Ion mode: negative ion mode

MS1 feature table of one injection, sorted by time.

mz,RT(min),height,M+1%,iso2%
517.101,8.03,2.0e1,-,-
183.018,8.04,1.0e1,-,-
190.930,8.08,1.2e1,-,-
134.900,8.08,9.1e0,-,-
162.986,8.09,1.7e1,-,-
114.936,8.09,1.1e1,-,-
476.113,8.09,1.1e1,-,-
555.291,8.10,1.0e1,-,-
206.978,8.11,2.6e1,-,-
187.980,8.11,8.1e0,-,-
126.933,8.11,7.1e0,-,-
533.150,8.12,1.0e1,-,-
534.109,8.13,2.6e1,-,-
118.998,8.15,1.4e1,-,-
509.248,8.15,1.1e1,-,-
101.938,8.16,1.3e1,-,-
103.922,8.17,1.9e1,-,-
564.107,8.17,1.4e1,-,-
145.934,8.19,2.2e1,-,-
126.933,8.19,7.1e0,-,-
173.880,8.19,2.0e1,-,-
113.934,8.19,5.1e0,-,-
174.878,8.23,1.8e1,-,-
114.937,8.23,1.5e1,-,-
101.943,8.23,1.3e1,-,-
134.900,8.24,8.1e0,-,-
175.877,8.24,5.1e0,-,-
183.020,8.25,1.4e1,-,-
134.989,8.25,1.4e1,-,-
563.115,8.25,2.9e1,-,-
476.111,8.26,6.1e0,-,-
206.975,8.27,2.7e1,-,-
146.942,8.27,2.0e1,-,-
127.876,8.27,7.4e0,-,-
172.866,8.27,7.1e0,-,-
137.009,8.28,4.1e1,-,-
172.878,8.29,1.2e1,-,-
178.981,8.30,1.7e1,-,-
103.927,8.30,2.2e1,-,-
162.987,8.32,1.7e1,-,-
187.853,8.32,1.3e1,-,-
235.927,8.33,6.1e0,-,-
125.933,8.35,2.4e1,-,-
127.937,8.35,9.1e0,-,-
117.934,8.36,2.8e1,-,-
206.975,8.36,3.1e1,-,-
235.931,8.36,7.1e0,-,-
118.931,8.37,1.3e1,-,-
135.907,8.37,6.9e0,-,-
144.928,8.38,3.0e1,-,-
103.920,8.38,1.9e1,-,-
511.258,8.38,1.4e1,-,-
114.942,8.38,1.1e1,-,-
125.876,8.38,9.1e0,-,-
174.884,8.39,1.4e1,-,-
559.327,8.39,6.1e0,-,-
172.868,8.40,1.3e1,-,-
171.937,8.41,6.1e0,-,-
144.924,8.41,3.0e1,-,-
355.030,8.41,9.1e0,-,-
134.992,8.42,1.6e1,-,-
114.938,8.42,1.3e1,-,-
200.861,8.43,9.1e0,-,-
174.878,8.45,1.9e1,-,-
178.983,8.45,1.5e1,-,-
262.872,8.45,1.2e1,-,-
469.801,8.46,1.2e1,-,-
126.937,8.46,5.2e0,-,-
290.804,8.46,5.1e0,-,-
206.978,8.47,2.8e1,-,-
183.018,8.47,1.5e1,-,-
136.907,8.47,6.1e0,-,-
378.784,8.48,8.1e0,-,-
173.876,8.49,2.1e1,-,-
134.901,8.50,9.1e0,-,-
103.920,8.51,1.6e1,-,-
352.860,8.51,1.3e1,-,-
118.996,8.51,1.2e1,-,-
173.935,8.52,6.1e0,-,-
469.776,8.52,6.1e0,-,-
511.259,8.52,8.1e0,-,-
243.165,8.52,5.1e0,-,-
218.871,8.53,1.5e1,-,-
216.863,8.53,9.1e0,-,-
190.930,8.55,1.5e1,-,-
134.989,8.55,1.2e1,-,-
262.861,8.55,1.2e1,-,-
135.903,8.55,8.1e0,-,-
114.939,8.56,1.3e1,-,-
162.986,8.57,1.6e1,-,-
136.889,8.57,8.1e0,-,-
215.870,8.57,6.1e0,-,-
125.874,8.57,8.1e0,-,-
216.867,8.58,1.0e1,-,-
126.933,8.58,5.1e0,-,-
118.937,8.61,9.6e0,-,-
103.922,8.62,2.3e1,-,-
172.867,8.62,1.1e1,-,-
112.989,8.63,8.1e0,-,-
117.931,8.64,3.0e1,-,-
173.875,8.64,2.6e1,-,-
144.925,8.64,2.5e1,-,-
162.983,8.64,2.0e1,-,-
134.992,8.64,1.2e1,-,-
183.014,8.65,1.2e1,-,-
143.994,8.67,8.0e0,-,-
136.895,8.68,6.3e0,-,-
144.929,8.68,2.4e1,-,-
130.890,8.68,6.1e0,-,-
123.908,8.68,5.1e0,-,-
125.932,8.70,2.2e1,-,-
273.801,8.70,7.1e0,-,-
104.931,8.70,5.1e0,-,-
137.010,8.71,3.7e1,-,-
262.866,8.71,1.4e1,-,-
263.872,8.71,8.1e0,-,-
469.790,8.71,5.1e0,-,-
146.943,8.72,2.1e1,-,-
134.989,8.72,1.3e1,-,-
352.864,8.73,6.7e0,-,-
114.937,8.74,1.4e1,-,-
112.985,8.74,7.1e0,-,-
118.931,8.75,1.3e1,-,-
154.947,8.75,6.2e0,-,-
145.930,8.76,2.2e1,-,-
103.924,8.76,1.9e1,-,-
183.020,8.76,1.6e1,-,-
218.875,8.76,1.5e1,-,-
118.994,8.76,9.5e0,-,-
187.983,8.76,9.1e0,-,-
229.019,8.77,1.0e1,-,-
135.901,8.77,9.1e0,-,-
225.902,8.77,6.1e0,-,-
198.881,8.77,6.1e0,-,-
178.984,8.78,1.3e1,-,-
272.799,8.79,9.1e0,-,-
135.903,8.80,1.0e1,-,-
143.990,8.80,6.1e0,-,-
146.939,8.82,2.1e1,-,-
235.939,8.82,7.3e0,-,-
469.795,8.82,6.1e0,-,-
225.920,8.83,5.1e0,-,-
113.933,8.84,7.1e0,-,-
112.995,8.84,5.1e0,-,-
144.925,8.85,3.2e1,-,-
110.953,8.85,5.1e0,-,-
190.930,8.86,1.5e1,-,-
173.931,8.89,7.1e0,-,-
101.938,8.90,1.6e1,-,-
125.873,8.90,8.7e0,-,-
146.943,8.90,2.2e1,-,-
103.923,8.90,1.6e1,-,-
134.900,8.90,1.0e1,-,-
134.992,8.91,9.1e0,-,-
102.953,8.92,3.6e1,-,-
125.930,8.92,2.3e1,-,-
172.871,8.92,1.0e1,-,-
114.935,8.93,1.2e1,-,-
118.947,8.93,7.4e0,-,-
100.936,8.94,4.6e1,-,-
145.934,8.94,1.8e1,-,-
557.024,8.95,2.0e1,-,-
870.250,8.95,1.3e1,-,-
647.024,8.96,3.5e1,-,-
528.099,8.96,3.0e1,-,-
502.108,8.96,2.0e1,-,-
114.941,8.96,1.7e1,-,-
125.881,8.96,9.1e0,-,-
511.099,8.96,4.4e1,-,-
647.020,8.96,3.3e1,-,-
680.020,8.96,1.1e1,-,-
174.875,8.97,1.7e1,-,-
218.868,8.97,1.6e1,-,-
134.990,8.97,1.3e1,-,-
123.905,8.97,6.1e0,-,-
272.790,8.97,6.1e0,-,-
645.019,8.98,1.0e1,-,-
117.928,8.99,2.4e1,-,-
657.043,8.99,1.0e1,-,-
648.019,8.99,8.1e0,-,-
104.929,8.99,5.1e0,-,-
794.966,9.00,7.1e0,-,-
187.984,9.00,6.6e0,-,-
134.891,9.00,6.0e0,-,-
151.932,9.01,4.8e0,-,-
511.091,9.02,2.2e1,-,-
178.980,9.02,1.3e1,-,-
823.952,9.03,6.1e0,-,-
125.933,9.06,2.3e1,-,-
532.101,9.07,1.7e1,-,-
126.939,9.07,5.3e0,-,-
117.932,9.07,3.2e1,-,-
183.022,9.07,1.2e1,-,-
112.989,9.07,1.0e1,-,-
145.934,9.08,2.1e1,-,-
659.047,9.09,7.1e0,-,-
180.901,9.09,5.1e0,-,-
206.978,9.10,2.4e1,-,-
173.875,9.10,2.2e1,-,-
144.929,9.11,3.1e1,-,-
